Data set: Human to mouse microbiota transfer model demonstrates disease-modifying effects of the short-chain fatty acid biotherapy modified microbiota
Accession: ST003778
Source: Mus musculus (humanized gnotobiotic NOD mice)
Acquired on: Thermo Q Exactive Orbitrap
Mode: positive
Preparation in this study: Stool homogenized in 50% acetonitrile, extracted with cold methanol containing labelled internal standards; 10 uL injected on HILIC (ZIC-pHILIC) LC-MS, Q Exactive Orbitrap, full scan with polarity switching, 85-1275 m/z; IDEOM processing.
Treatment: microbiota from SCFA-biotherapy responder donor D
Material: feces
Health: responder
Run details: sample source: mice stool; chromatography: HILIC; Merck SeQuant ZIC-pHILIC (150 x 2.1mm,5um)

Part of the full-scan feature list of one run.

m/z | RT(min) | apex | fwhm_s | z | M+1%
269.113 | 12.87 | 3.7e6 | 21 | - | -
160.108 | 12.87 | 3.0e6 | 15 | - | -
210.098 | 12.87 | 2.3e6 | 15 | - | -
331.113 | 12.87 | 1.8e6 | 21 | - | -
326.085 | 12.87 | 1.2e6 | 13 | - | -
248.124 | 12.89 | 2.6e6 | 16 | - | -
311.160 | 12.89 | 1.9e6 | 20 | - | -
275.074 | 12.89 | 1.1e6 | 15 | - | -
174.088 | 12.90 | 2.6e6 | 13 | - | -
246.097 | 12.90 | 2.6e6 | 37 | - | -
169.028 | 12.90 | 1.2e6 | 14 | - | -
313.101 | 12.90 | 1.2e6 | 15 | - | -
321.130 | 12.92 | 2.7e6 | 18 | - | -
255.146 | 12.92 | 2.2e6 | 14 | - | -
267.098 | 12.92 | 1.8e6 | 18 | - | -
256.118 | 12.92 | 1.8e6 | 18 | - | -
129.102 | 12.93 | 2.6e6 | 19 | - | -
104.071 | 12.93 | 2.0e6 | 17 | - | -
399.187 | 12.93 | 1.6e6 | 29 | - | -
226.082 | 12.95 | 1.7e6 | 17 | - | -
392.190 | 12.95 | 1.1e6 | 19 | - | -
350.096 | 12.96 | 2.4e6 | 16 | - | -
343.112 | 12.96 | 1.9e6 | 21 | - | -
184.072 | 12.96 | 1.3e6 | 17 | - | -
237.097 | 12.96 | 1.2e6 | 16 | - | -
275.137 | 12.98 | 2.6e6 | 18 | - | -
291.139 | 12.98 | 1.1e6 | 31 | - | -
564.213 | 12.99 | 1.5e6 | 25 | - | -
227.140 | 12.99 | 1.1e6 | 22 | - | -
439.187 | 12.99 | 1.1e6 | 65 | - | -
188.104 | 13.01 | 3.5e6 | 26 | - | -
330.149 | 13.01 | 2.8e6 | 16 | - | -
367.028 | 13.01 | 2.1e6 | 15 | - | -
234.109 | 13.01 | 1.4e6 | 47 | - | -
332.194 | 13.01 | 1.3e6 | 30 | - | -
319.163 | 13.01 | 1.3e6 | 21 | - | -
226.046 | 13.02 | 1.8e6 | 15 | - | -
218.139 | 13.02 | 1.7e6 | 26 | - | -
207.077 | 13.04 | 2.3e6 | 13 | - | -
569.169 | 13.04 | 1.9e6 | 18 | 1 | 30
288.107 | 13.05 | 3.5e6 | 25 | - | -
203.103 | 13.05 | 3.3e6 | 26 | - | -
161.093 | 13.05 | 2.3e6 | 14 | - | -
330.116 | 13.05 | 2.2e6 | 25 | - | -
208.119 | 13.05 | 2.0e6 | 19 | - | -
494.198 | 13.05 | 1.8e6 | 16 | - | -
411.224 | 13.05 | 1.6e6 | 30 | - | -
202.108 | 13.05 | 1.3e6 | 48 | - | -
400.218 | 13.05 | 1.3e6 | 9 | - | -
284.125 | 13.07 | 4.6e6 | 25 | - | -
192.109 | 13.07 | 3.1e6 | 16 | - | -
123.044 | 13.07 | 3.0e6 | 15 | - | -
260.088 | 13.07 | 2.5e6 | 18 | - | -
260.150 | 13.07 | 1.7e6 | 15 | - | -
204.064 | 13.07 | 1.6e6 | 16 | - | -
119.049 | 13.07 | 1.5e6 | 17 | - | -
147.044 | 13.07 | 1.4e6 | 15 | - | -
331.151 | 13.07 | 1.1e6 | 21 | - | -
260.113 | 13.09 | 3.1e6 | 19 | - | -
335.135 | 13.09 | 2.0e6 | 29 | - | -
147.077 | 13.09 | 1.6e6 | 22 | - | -
168.064 | 13.10 | 1.4e6 | 17 | - | -
144.102 | 13.10 | 1.3e6 | 15 | - | -
248.027 | 13.10 | 1.2e6 | 19 | - | -
308.135 | 13.12 | 3.6e6 | 35 | - | -
347.194 | 13.12 | 1.4e6 | 29 | - | -
204.098 | 13.13 | 1.5e6 | 26 | - | -
302.087 | 13.15 | 1.5e6 | 37 | - | -
225.038 | 13.16 | 2.9e6 | 16 | - | -
231.098 | 13.16 | 2.8e6 | 75 | - | -
298.102 | 13.16 | 1.8e6 | 23 | - | -
375.199 | 13.16 | 1.1e6 | 17 | - | -
314.110 | 13.19 | 5.6e6 | 16 | - | -
247.129 | 13.19 | 4.8e6 | 56 | - | -
319.100 | 13.19 | 4.4e6 | 48 | - | -
188.036 | 13.19 | 3.3e6 | 17 | - | -
336.092 | 13.19 | 1.6e6 | 17 | - | -
394.172 | 13.19 | 1.1e6 | 22 | - | -
287.124 | 13.22 | 3.5e6 | 49 | - | -
347.125 | 13.22 | 2.1e6 | 46 | - | -
188.092 | 13.22 | 1.6e6 | 22 | - | -
390.107 | 13.22 | 1.6e6 | 14 | - | -
201.088 | 13.24 | 3.7e6 | 21 | - | -
340.187 | 13.24 | 1.3e6 | 16 | - | -
696.255 | 13.24 | 1.3e6 | 19 | - | -
259.140 | 13.24 | 1.2e6 | 18 | - | -
244.118 | 13.24 | 1.1e6 | 17 | - | -
258.109 | 13.25 | 4.9e6 | 24 | - | -
216.087 | 13.25 | 4.7e6 | 48 | - | -
274.188 | 13.25 | 2.0e6 | 15 | - | -
701.211 | 13.25 | 1.3e6 | 16 | - | -
280.213 | 13.25 | 1.3e6 | 21 | - | -
290.151 | 13.27 | 1.5e6 | 16 | - | -
239.151 | 13.27 | 1.3e6 | 14 | - | -
172.068 | 13.27 | 1.2e6 | 18 | - | -
313.116 | 13.27 | 1.2e6 | 20 | - | -
301.152 | 13.28 | 3.5e6 | 22 | - | -
292.104 | 13.28 | 2.9e6 | 23 | - | -
217.155 | 13.28 | 1.3e6 | 25 | - | -
197.091 | 13.30 | 1.7e6 | 22 | - | -
227.064 | 13.30 | 1.5e6 | 15 | - | -
286.176 | 13.30 | 1.5e6 | 18 | - | -
358.136 | 13.30 | 1.2e6 | 26 | - | -
316.086 | 13.30 | 1.1e6 | 19 | - | -
321.148 | 13.31 | 1.7e6 | 33 | - | -
408.118 | 13.31 | 1.4e6 | 17 | - | -
246.109 | 13.33 | 4.8e6 | 18 | - | -
246.182 | 13.33 | 2.9e6 | 17 | - | -
380.182 | 13.33 | 2.0e6 | 18 | 1 | 30
301.103 | 13.33 | 1.6e6 | 26 | - | -
267.135 | 13.36 | 3.8e6 | 29 | - | -
256.093 | 13.36 | 2.6e6 | 18 | - | -
374.240 | 13.36 | 2.2e6 | 18 | - | -
174.088 | 13.36 | 1.1e6 | 17 | - | -
248.113 | 13.38 | 4.1e6 | 42 | - | -
338.142 | 13.38 | 1.5e6 | 13 | - | -
329.147 | 13.38 | 1.4e6 | 20 | - | -
262.140 | 13.39 | 5.6e6 | 17 | - | -
332.096 | 13.39 | 2.6e6 | 22 | - | -
194.103 | 13.39 | 2.4e6 | 25 | - | -
246.134 | 13.39 | 1.4e6 | 19 | - | -
828.297 | 13.39 | 1.2e6 | 17 | - | -
323.070 | 13.39 | 1.2e6 | 12 | - | -
281.112 | 13.41 | 2.0e6 | 30 | - | -
319.150 | 13.41 | 1.7e6 | 19 | - | -
287.100 | 13.41 | 1.5e6 | 17 | - | -
294.145 | 13.41 | 1.2e6 | 14 | - | -
401.167 | 13.41 | 1.2e6 | 30 | - | -
192.124 | 13.42 | 2.7e6 | 17 | - | -
366.065 | 13.42 | 1.8e6 | 18 | - | -
442.270 | 13.44 | 2.4e6 | 44 | - | -
314.146 | 13.44 | 1.5e6 | 21 | - | -
310.114 | 13.45 | 5.3e6 | 22 | - | -
371.201 | 13.45 | 1.2e6 | 17 | - | -
211.606 | 13.47 | 1.9e6 | 17 | - | -
401.205 | 13.47 | 1.3e6 | 20 | - | -
292.152 | 13.47 | 1.2e6 | 22 | - | -
240.123 | 13.48 | 1.4e6 | 17 | - | -
187.072 | 13.48 | 1.2e6 | 33 | - | -
314.172 | 13.48 | 1.2e6 | 18 | - | -
347.157 | 13.48 | 1.1e6 | 35 | - | -
297.120 | 13.50 | 1.4e6 | 48 | - | -
211.059 | 13.50 | 1.3e6 | 23 | - | -
370.197 | 13.51 | 5.7e6 | 18 | - | -
402.151 | 13.51 | 2.6e6 | 24 | - | -
143.082 | 13.51 | 1.3e6 | 15 | - | -
351.158 | 13.53 | 2.5e6 | 19 | - | -
308.120 | 13.53 | 2.2e6 | 16 | - | -
296.135 | 13.53 | 1.2e6 | 39 | - | -
391.146 | 13.53 | 1.2e6 | 24 | - | -
296.161 | 13.54 | 4.0e6 | 15 | 1 | 10
272.161 | 13.56 | 2.5e6 | 15 | - | -
331.163 | 13.56 | 1.4e6 | 22 | - | -
364.199 | 13.57 | 4.6e6 | 16 | - | -
273.145 | 13.57 | 3.5e6 | 22 | - | -
189.124 | 13.57 | 3.0e6 | 19 | - | -
360.165 | 13.57 | 1.5e6 | 28 | - | -
436.241 | 13.57 | 1.3e6 | 20 | - | -
325.176 | 13.59 | 2.9e6 | 17 | - | -
326.132 | 13.59 | 1.9e6 | 13 | 1 | 37
416.178 | 13.59 | 1.3e6 | 29 | - | -
275.161 | 13.61 | 3.5e6 | 19 | - | -
357.165 | 13.61 | 1.7e6 | 17 | - | -
353.145 | 13.61 | 1.3e6 | 20 | - | -
324.188 | 13.61 | 1.2e6 | 27 | - | -
346.197 | 13.62 | 1.6e6 | 22 | - | -
358.162 | 13.62 | 1.1e6 | 12 | - | -
254.078 | 13.64 | 5.2e6 | 23 | - | -
162.600 | 13.64 | 1.1e6 | 14 | - | -
271.129 | 13.65 | 2.9e6 | 18 | - | -
168.089 | 13.65 | 1.8e6 | 12 | - | -
168.062 | 13.65 | 1.7e6 | 18 | - | -
168.104 | 13.65 | 1.3e6 | 24 | - | -
243.146 | 13.67 | 4.2e6 | 24 | - | -
95.060 | 13.67 | 2.3e6 | 13 | - | -
231.134 | 13.67 | 1.7e6 | 15 | - | -
240.098 | 13.68 | 2.4e6 | 27 | - | -
360.070 | 13.68 | 1.5e6 | 19 | - | -
255.083 | 13.68 | 1.3e6 | 36 | - | -
168.097 | 13.68 | 1.2e6 | 15 | - | -
212.041 | 13.70 | 2.1e6 | 16 | - | -
132.066 | 13.71 | 3.9e6 | 16 | - | -
164.092 | 13.71 | 3.7e6 | 21 | - | -
341.184 | 13.71 | 2.9e6 | 25 | - | -
248.125 | 13.71 | 2.0e6 | 17 | - | -
307.099 | 13.71 | 1.9e6 | 21 | - | -
384.213 | 13.71 | 1.6e6 | 18 | - | -
458.188 | 13.71 | 1.5e6 | 18 | - | -
135.056 | 13.73 | 4.0e6 | 28 | - | -
169.074 | 13.73 | 3.3e6 | 16 | - | -
122.024 | 13.73 | 3.1e6 | 26 | - | -
376.172 | 13.73 | 1.4e6 | 23 | - | -
112.039 | 13.74 | 2.8e6 | 26 | - | -
218.114 | 13.74 | 1.7e6 | 18 | - | -
348.071 | 13.74 | 1.7e6 | 14 | - | -
288.121 | 13.76 | 2.8e6 | 27 | - | -
326.171 | 13.76 | 1.8e6 | 21 | - | -
294.182 | 13.76 | 1.8e6 | 12 | - | -
378.176 | 13.76 | 1.3e6 | 19 | - | -
227.075 | 13.76 | 1.1e6 | 24 | - | -
